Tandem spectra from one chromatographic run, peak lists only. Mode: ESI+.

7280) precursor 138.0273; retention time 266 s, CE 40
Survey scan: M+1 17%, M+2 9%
strong (>30%): 69.0340 83.0494 115.0113
medium (5-30%): 121.0288

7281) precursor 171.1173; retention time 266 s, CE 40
strong (>30%): 68.9825 69.9834 70.9800 86.9930 87.9939 88.9903 105.0033 106.0043 107.0008 125.1121 129.0202 130.0168
medium (5-30%): 82.0142 83.0153 84.0116 100.0243 101.0254 102.0220 110.0082 111.0096 112.0061 124.0148 124.1054 125.0115 126.1158 128.0190 148.0512 149.0473
weak (<5%): 67.0546 148.0264 171.1158

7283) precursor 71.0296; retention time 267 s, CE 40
strong (>30%): 55.0548 62.0242 71.0296
medium (5-30%): 57.0577
weak (<5%): 53.0017 62.5247

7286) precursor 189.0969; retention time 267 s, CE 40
strong (>30%): 68.9826 86.9930 105.0034 147.0499
medium (5-30%): 69.9834 87.9939 106.0045 123.0136 148.0517 165.0608

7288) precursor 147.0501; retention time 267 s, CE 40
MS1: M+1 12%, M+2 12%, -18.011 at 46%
strong (>30%): 68.9826 86.9928 105.0032
medium (5-30%): 119.0848

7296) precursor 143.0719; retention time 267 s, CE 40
strong (>30%): 60.9513 101.9771 119.9878
medium (5-30%): 59.9990 60.9957 70.0660 84.0119 98.0971 101.0259 102.0219 118.0408 119.0363 137.9985

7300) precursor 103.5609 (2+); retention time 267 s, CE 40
strong (>30%): 62.0243 71.0296
medium (5-30%): 62.5248 71.5302 72.0284 82.0142 100.0246 101.0259
weak (<5%): 58.0655 60.0815 80.0351 83.0156 118.0358

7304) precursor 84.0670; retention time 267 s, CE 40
strong (>30%): 63.0230 72.0283
weak (<5%): 53.0027 81.0335

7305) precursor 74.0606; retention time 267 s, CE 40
strong (>30%): 62.0243 71.0296 74.0605
medium (5-30%): 62.5251 63.0229 71.5302 72.0282

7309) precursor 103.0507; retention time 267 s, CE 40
strong (>30%): 62.0243 71.0296 100.0244
medium (5-30%): 60.0813 80.0351 82.0141 103.0542
weak (<5%): 58.0657 101.0250

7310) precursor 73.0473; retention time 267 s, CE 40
strong (>30%): 62.0243 71.0295
medium (5-30%): 55.0547 71.5303 73.0473

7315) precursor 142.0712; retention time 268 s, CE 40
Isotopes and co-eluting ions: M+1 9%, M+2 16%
strong (>30%): 56.9430 58.0659 58.9983 60.9510 82.0140 100.0245 101.9774 113.9634 117.0391 119.9869
medium (5-30%): 59.9992 60.0451 72.9376 77.0089 83.0864 97.9683 99.0300 101.0264 118.0390 118.9704 118.9912 119.0368 119.0554 135.0508 137.9984

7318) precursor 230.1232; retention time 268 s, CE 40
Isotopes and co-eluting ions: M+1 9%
strong (>30%): 68.9823 86.9931 105.0032 128.0186 147.0506
medium (5-30%): 110.0083 183.9563 190.9897 216.7909 224.9299

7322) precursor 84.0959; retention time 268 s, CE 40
strong (>30%): 63.0230 72.0283
medium (5-30%): 53.0028
weak (<5%): 56.0500 56.0582

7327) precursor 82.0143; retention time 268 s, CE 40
strong (>30%): 62.0243 71.0296
medium (5-30%): 55.0548 82.0142

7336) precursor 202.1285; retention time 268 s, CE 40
strong (>30%): 156.0384
medium (5-30%): 118.0654 119.0730 119.9883 157.0433
weak (<5%): 117.0402

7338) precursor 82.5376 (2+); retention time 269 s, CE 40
strong (>30%): 62.0243 71.0295
medium (5-30%): 55.0548 62.5249 63.0230 71.5302 72.0282 100.0245

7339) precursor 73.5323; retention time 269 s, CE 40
strong (>30%): 62.0243 71.0295
medium (5-30%): 55.0548 62.5248 71.5301 72.0283

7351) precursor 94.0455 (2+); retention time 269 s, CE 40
strong (>30%): 62.0243 71.0296
medium (5-30%): 62.5250 63.0229 71.5302 72.0282 82.0143 100.0246

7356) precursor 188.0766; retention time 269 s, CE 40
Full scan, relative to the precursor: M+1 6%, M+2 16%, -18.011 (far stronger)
strong (>30%): 68.9826 86.9930 105.0034 147.0500
medium (5-30%): 118.0644 128.0193 146.0605 165.0608
weak (<5%): 123.0133 146.0314

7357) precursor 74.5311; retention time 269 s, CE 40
strong (>30%): 62.5250 63.0231 71.5303 72.0283
medium (5-30%): 56.0501 57.0340 58.0293 62.0249 71.0296

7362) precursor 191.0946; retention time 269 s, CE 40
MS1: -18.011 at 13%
strong (>30%): 70.9802 88.9904 107.0010 128.0193 149.0234
medium (5-30%): 68.9829 82.0144 86.9934 87.9943 100.0252 105.0016 110.0098 149.0490 149.0726 167.0582 180.9604

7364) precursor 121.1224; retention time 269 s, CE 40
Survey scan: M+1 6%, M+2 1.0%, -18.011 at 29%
strong (>30%): 57.0649 65.0392 67.8829 79.0548 93.0697 104.0576 105.0701 107.0724

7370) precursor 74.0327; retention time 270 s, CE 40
strong (>30%): 62.0243 71.0296
medium (5-30%): 62.5251 63.0230 71.5302 72.0282

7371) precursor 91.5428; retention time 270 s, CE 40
strong (>30%): 65.0392 71.0298 73.0472 82.0139
medium (5-30%): 56.9652 62.0245 66.0223 72.9370 80.0372 84.0113

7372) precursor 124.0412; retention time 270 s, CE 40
strong (>30%): 83.0154 84.0119 101.0257 102.0225 106.0737 124.0392
medium (5-30%): 82.0140 98.1007 100.0243 107.0794 108.0853 119.0183 119.0357

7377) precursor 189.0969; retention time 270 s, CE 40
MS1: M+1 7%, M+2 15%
strong (>30%): 68.9826 86.9930 105.0034 147.0498
medium (5-30%): 69.9833 87.9940 106.0044 123.0140 148.0512 165.0616

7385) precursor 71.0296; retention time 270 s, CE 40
strong (>30%): 55.0549 62.0243 71.0296
medium (5-30%): 57.0577 63.0232
weak (<5%): 51.5591 53.0030 58.3470 62.5245

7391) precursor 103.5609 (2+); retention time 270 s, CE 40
strong (>30%): 62.0243 71.0296 82.0141 100.0246
medium (5-30%): 60.0815 62.5251 71.5303 72.0281 80.0351 82.5377
weak (<5%): 58.0661 101.0265 102.0225 118.0353

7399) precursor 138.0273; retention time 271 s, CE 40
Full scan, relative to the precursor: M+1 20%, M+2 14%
strong (>30%): 69.0337 97.0010 115.0116
medium (5-30%): 62.0875 121.0276

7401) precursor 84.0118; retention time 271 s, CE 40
strong (>30%): 63.0230 72.0283
medium (5-30%): 84.0116
weak (<5%): 53.0027

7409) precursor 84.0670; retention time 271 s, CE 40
strong (>30%): 63.0230 72.0282
weak (<5%): 81.0338

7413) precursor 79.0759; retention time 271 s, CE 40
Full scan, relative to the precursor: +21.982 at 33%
strong (>30%): 53.0391
medium (5-30%): 51.0237 53.0028 53.9984 58.7511 60.9876 63.9983 77.0388

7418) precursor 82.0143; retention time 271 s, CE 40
strong (>30%): 62.0243 71.0295
medium (5-30%): 55.0547 82.0141

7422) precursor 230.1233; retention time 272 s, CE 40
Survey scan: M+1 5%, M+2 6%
strong (>30%): 68.9828 86.9931 105.0033 128.0197 147.0496
medium (5-30%): 84.9591 110.0089 134.1797 148.0503 165.0614 181.0370 190.9879 216.7822

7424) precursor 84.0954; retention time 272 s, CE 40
strong (>30%): 63.0229 72.0282

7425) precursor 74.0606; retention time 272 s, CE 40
strong (>30%): 62.0243 71.0295 74.0605
medium (5-30%): 62.5251 63.0232 71.5302 72.0283

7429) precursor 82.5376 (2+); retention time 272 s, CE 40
strong (>30%): 62.0243 71.0295
medium (5-30%): 55.0548 62.5250 63.0229 71.5302 72.0282 100.0245

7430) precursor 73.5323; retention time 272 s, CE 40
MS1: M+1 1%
strong (>30%): 62.0243 71.0295
medium (5-30%): 55.0548 62.5252 71.5301 72.0282

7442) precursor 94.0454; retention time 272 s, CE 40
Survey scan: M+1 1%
strong (>30%): 62.0243 71.0295
medium (5-30%): 63.0229 72.0282 82.0141

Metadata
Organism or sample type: Homo sapiens
MS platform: Thermo Orbitrap Exploris 120
Preparation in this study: 10 uL whole blood extracted with 90 uL cold 5:3:2 methanol:acetonitrile:water, vortexed, centrifuged; positive mode dried and resuspended in 0.1% formic acid. C18 reversed phase LC, Orbitrap full MS 65-975 m/z, 120,000 resolution.
Sample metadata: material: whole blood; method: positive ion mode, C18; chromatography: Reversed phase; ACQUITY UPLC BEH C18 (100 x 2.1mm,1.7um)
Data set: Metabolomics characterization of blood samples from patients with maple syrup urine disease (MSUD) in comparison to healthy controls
